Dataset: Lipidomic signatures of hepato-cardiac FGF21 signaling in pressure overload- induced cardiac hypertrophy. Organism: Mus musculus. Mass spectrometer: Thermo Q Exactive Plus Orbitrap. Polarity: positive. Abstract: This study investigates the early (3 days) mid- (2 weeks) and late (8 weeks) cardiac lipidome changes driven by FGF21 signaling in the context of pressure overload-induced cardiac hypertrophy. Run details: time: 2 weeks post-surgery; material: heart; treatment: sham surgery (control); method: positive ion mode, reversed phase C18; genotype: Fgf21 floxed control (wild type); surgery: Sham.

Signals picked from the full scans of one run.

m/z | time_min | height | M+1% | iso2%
992.872 | 17.08 | 3.5e5 | - | -
908.864 | 17.11 | 1.9e6 | 62 | -
1002.942 | 17.11 | 1.9e6 | 70 | -
1028.958 | 17.11 | 1.7e6 | 74 | -
976.927 | 17.11 | 1.5e6 | 64 | -
1030.972 | 17.11 | 1.5e6 | 68 | 24
1056.989 | 17.11 | 1.3e6 | 65 | -
1044.989 | 17.11 | 1.2e6 | 71 | -
1071.005 | 17.11 | 1.1e6 | 71 | 27
1018.973 | 17.11 | 9.2e5 | 75 | -
991.867 | 17.11 | 3.2e5 | - | -
1021.935 | 17.11 | 2.2e5 | - | -
1039.944 | 17.11 | 1.6e5 | - | -
994.914 | 17.14 | 9.9e5 | 75 | 26
1064.992 | 17.14 | 1.9e5 | - | -
1079.008 | 17.14 | 1.5e5 | - | -
904.870 | 17.14 | 1.5e5 | 76 | -
1038.976 | 17.15 | 1.8e5 | 74 | -
968.900 | 17.17 | 8.7e5 | 68 | -
1010.946 | 17.17 | 3.1e5 | 75 | -
860.843 | 17.17 | 2.7e5 | 58 | -
1052.993 | 17.17 | 1.5e5 | 80 | -
886.859 | 17.18 | 1.4e5 | 63 | -
1026.942 | 17.20 | 1.6e5 | - | -
970.916 | 17.21 | 1.2e6 | 71 | -
974.912 | 17.21 | 8.9e5 | 65 | -
948.896 | 17.21 | 6.1e5 | 70 | -
645.618 | 17.21 | 3.9e5 | 45 | -
1012.964 | 17.21 | 3.8e5 | 68 | -
1040.995 | 17.21 | 2.7e5 | - | -
922.880 | 17.21 | 2.7e5 | 68 | -
619.603 | 17.23 | 1.3e6 | - | -
986.948 | 17.23 | 1.2e6 | 69 | -
934.917 | 17.23 | 1.0e6 | - | -
960.933 | 17.23 | 8.9e5 | 69 | -
962.946 | 17.23 | 7.7e5 | - | -
1014.978 | 17.23 | 7.6e5 | - | -
1000.927 | 17.23 | 7.3e5 | 74 | -
1028.995 | 17.23 | 6.3e5 | 67 | -
1002.979 | 17.23 | 5.0e5 | 75 | 26
977.967 | 17.23 | 4.2e5 | - | -
923.841 | 17.23 | 2.7e5 | 61 | -
1055.010 | 17.23 | 2.4e5 | - | -
933.902 | 17.23 | 9.5e4 | - | -
975.951 | 17.23 | 9.3e4 | - | -
1020.932 | 17.26 | 6.3e5 | 75 | -
1014.943 | 17.28 | 1.4e6 | 74 | -
1056.991 | 17.28 | 4.9e5 | 79 | -
1099.037 | 17.28 | 3.0e5 | - | -
1085.021 | 17.28 | 3.0e5 | 75 | -
1101.044 | 17.28 | 9.9e4 | - | -
1019.899 | 17.28 | 9.2e4 | - | -
994.916 | 17.30 | 5.1e5 | 67 | -
1040.958 | 17.30 | 3.1e5 | 81 | -
993.883 | 17.30 | 1.8e5 | 69 | -
1064.994 | 17.30 | 1.3e5 | - | -
1030.975 | 17.32 | 8.2e5 | 78 | -
1004.959 | 17.32 | 5.9e5 | 71 | -
1059.005 | 17.32 | 5.0e5 | 74 | -
1073.021 | 17.32 | 4.9e5 | 79 | 31
1047.005 | 17.32 | 3.8e5 | 74 | -
989.908 | 17.32 | 9.5e4 | - | -
962.912 | 17.33 | 1.6e6 | 67 | 23
936.896 | 17.33 | 5.2e5 | 68 | -
1100.040 | 17.33 | 2.1e5 | - | -
978.944 | 17.33 | 2.1e5 | 73 | -
1020.991 | 17.33 | 1.6e5 | - | -
932.901 | 17.33 | 1.0e5 | - | -
906.885 | 17.33 | 9.9e4 | - | -
1066.974 | 17.33 | 7.6e4 | - | -
862.859 | 17.35 | 3.6e5 | 62 | -
1022.947 | 17.35 | 2.7e5 | 70 | -
997.935 | 17.38 | 1.9e5 | - | -
1038.979 | 17.38 | 1.1e5 | 82 | -
888.875 | 17.38 | 1.1e5 | - | -
1002.943 | 17.41 | 3.2e5 | 69 | -
988.964 | 17.42 | 6.1e5 | 68 | -
1031.011 | 17.42 | 3.2e5 | 78 | 29
998.948 | 17.42 | 2.7e5 | 79 | -
673.650 | 17.42 | 2.2e5 | - | -
951.872 | 17.42 | 1.6e5 | 63 | -
1002.979 | 17.42 | 1.1e5 | - | -
946.917 | 17.44 | 1.4e6 | 63 | 23
972.932 | 17.44 | 1.0e6 | 69 | 23
962.948 | 17.44 | 6.1e5 | 70 | -
647.634 | 17.44 | 6.1e5 | 41 | -
1016.994 | 17.44 | 3.7e5 | 70 | 26
1014.980 | 17.44 | 3.1e5 | 94 | -
976.928 | 17.44 | 3.0e5 | 62 | -
1043.010 | 17.44 | 2.4e5 | 81 | -
619.603 | 17.44 | 2.3e5 | - | -
1057.026 | 17.44 | 2.1e5 | 74 | -
1028.959 | 17.44 | 1.8e5 | - | -
950.912 | 17.44 | 1.7e5 | 67 | -
1019.976 | 17.44 | 9.5e4 | - | -
920.901 | 17.45 | 1.6e6 | 63 | 20
990.978 | 17.45 | 5.3e5 | 66 | -
1004.995 | 17.45 | 3.6e5 | 74 | -
593.587 | 17.45 | 2.3e5 | - | -
676.672 | 17.45 | 1.1e5 | - | -
894.886 | 17.47 | 6.4e5 | 64 | -
621.618 | 17.47 | 5.0e5 | - | -
1042.974 | 17.47 | 4.4e5 | 68 | -
936.933 | 17.47 | 2.9e5 | - | -
1085.022 | 17.47 | 1.3e5 | 75 | -
1113.053 | 17.47 | 1.2e5 | 74 | -
1127.069 | 17.47 | 8.2e4 | - | -
250.144 | 17.47 | 7.9e4 | - | -
1016.959 | 17.50 | 7.1e5 | 75 | 25
1087.037 | 17.50 | 1.7e5 | 79 | -
1101.053 | 17.50 | 1.7e5 | 84 | -
1059.006 | 17.51 | 2.7e5 | 81 | -
1022.948 | 17.51 | 1.7e5 | - | -
1236.194 | 17.51 | 1.1e5 | 73 | -
1068.990 | 17.51 | 1.0e5 | 75 | -
990.943 | 17.53 | 5.7e5 | 65 | -
1032.991 | 17.53 | 2.1e5 | 74 | -
1075.037 | 17.53 | 1.2e5 | - | -
964.928 | 17.54 | 1.9e5 | 72 | -
1050.977 | 17.54 | 7.8e4 | - | -
890.890 | 17.56 | 7.0e5 | 63 | 21
1024.963 | 17.57 | 8.8e4 | - | -
1030.974 | 17.60 | 1.3e5 | 64 | -
1016.995 | 17.62 | 2.0e5 | 83 | -
1045.025 | 17.62 | 1.1e5 | 80 | -
1059.041 | 17.62 | 1.1e5 | 85 | -
1004.959 | 17.62 | 9.4e4 | - | -
974.948 | 17.63 | 4.0e5 | 73 | 29
1000.963 | 17.63 | 2.3e5 | 78 | -
1043.011 | 17.63 | 1.2e5 | - | -
647.634 | 17.63 | 9.2e4 | - | -
948.932 | 17.65 | 5.0e5 | 69 | -
990.980 | 17.65 | 2.6e5 | 66 | -
1033.026 | 17.65 | 1.3e5 | - | -
1277.166 | 17.66 | 3.8e5 | 102 | 46
1238.209 | 17.66 | 1.1e5 | - | -
1044.989 | 17.69 | 4.0e5 | 73 | -
404.264 | 17.69 | 2.9e5 | - | -
474.343 | 17.69 | 1.7e5 | - | -
520.348 | 17.69 | 1.6e5 | - | -
488.358 | 17.69 | 1.3e5 | - | -
1115.068 | 17.69 | 1.0e5 | - | -
392.287 | 17.69 | 9.4e4 | - | -
458.420 | 17.69 | 9.3e4 | - | -
540.535 | 17.69 | 9.1e4 | - | -
508.348 | 17.69 | 8.7e4 | - | -
1087.037 | 17.69 | 8.6e4 | - | -
360.275 | 17.69 | 8.0e4 | - | -
278.175 | 17.69 | 7.4e4 | - | -
779.593 | 17.69 | 7.3e4 | - | -
512.504 | 17.69 | 7.2e4 | - | -
1097.021 | 17.71 | 2.4e5 | 87 | -
1071.005 | 17.71 | 2.4e5 | 69 | -
1018.974 | 17.71 | 2.2e5 | - | -
638.656 | 17.71 | 1.1e5 | - | -
419.283 | 17.71 | 8.0e4 | - | -
1123.037 | 17.73 | 6.3e5 | 72 | -
1173.052 | 17.73 | 7.9e4 | - | -
722.528 | 17.79 | 2.7e5 | - | -
1002.979 | 17.81 | 1.5e5 | 76 | -
1028.995 | 17.82 | 7.7e4 | 77 | -
976.964 | 17.84 | 1.8e5 | - | -
736.543 | 17.86 | 8.1e4 | - | -
1073.021 | 17.88 | 1.3e5 | 69 | -
1125.053 | 17.89 | 6.3e5 | 85 | -
1099.037 | 17.89 | 3.2e5 | 80 | -
1195.129 | 17.89 | 2.2e5 | - | -
348.238 | 17.89 | 1.8e5 | - | -
1209.146 | 17.89 | 1.5e5 | - | -
1151.068 | 17.91 | 6.0e5 | 94 | -
1193.116 | 17.91 | 1.9e5 | - | -
786.701 | 17.91 | 8.7e4 | - | -
723.531 | 17.97 | 1.4e5 | - | -
1139.069 | 17.97 | 1.1e5 | - | -
1291.183 | 17.98 | 2.8e5 | 107 | -
1101.053 | 18.04 | 1.5e5 | 75 | -
1153.084 | 18.06 | 5.8e5 | 80 | 36
1127.068 | 18.06 | 3.3e5 | 73 | 31
1195.132 | 18.06 | 2.3e5 | 80 | 55
1223.161 | 18.06 | 1.4e5 | - | -
1237.178 | 18.06 | 1.4e5 | - | -
1169.117 | 18.06 | 1.1e5 | 87 | -
1211.162 | 18.06 | 9.2e4 | - | -
1179.100 | 18.08 | 3.1e5 | 78 | -
1399.313 | 18.10 | 2.2e5 | 105 | -
195.149 | 18.11 | 8.7e4 | - | -
1181.116 | 18.20 | 3.6e5 | 87 | -
1155.100 | 18.20 | 2.7e5 | 82 | -
1197.148 | 18.20 | 8.4e4 | - | -
678.479 | 18.22 | 8.5e4 | - | -
1207.131 | 18.24 | 1.6e5 | - | -
658.511 | 18.27 | 8.0e4 | - | -
234.149 | 18.27 | 7.9e4 | - | -
408.253 | 18.31 | 7.3e4 | - | -
332.209 | 18.33 | 7.5e4 | - | -
1183.131 | 18.35 | 1.8e5 | 91 | -
441.362 | 18.35 | 8.0e4 | - | -
1209.147 | 18.36 | 2.1e5 | 94 | 42
516.353 | 18.39 | 1.2e5 | - | -
504.316 | 18.39 | 1.0e5 | - | -
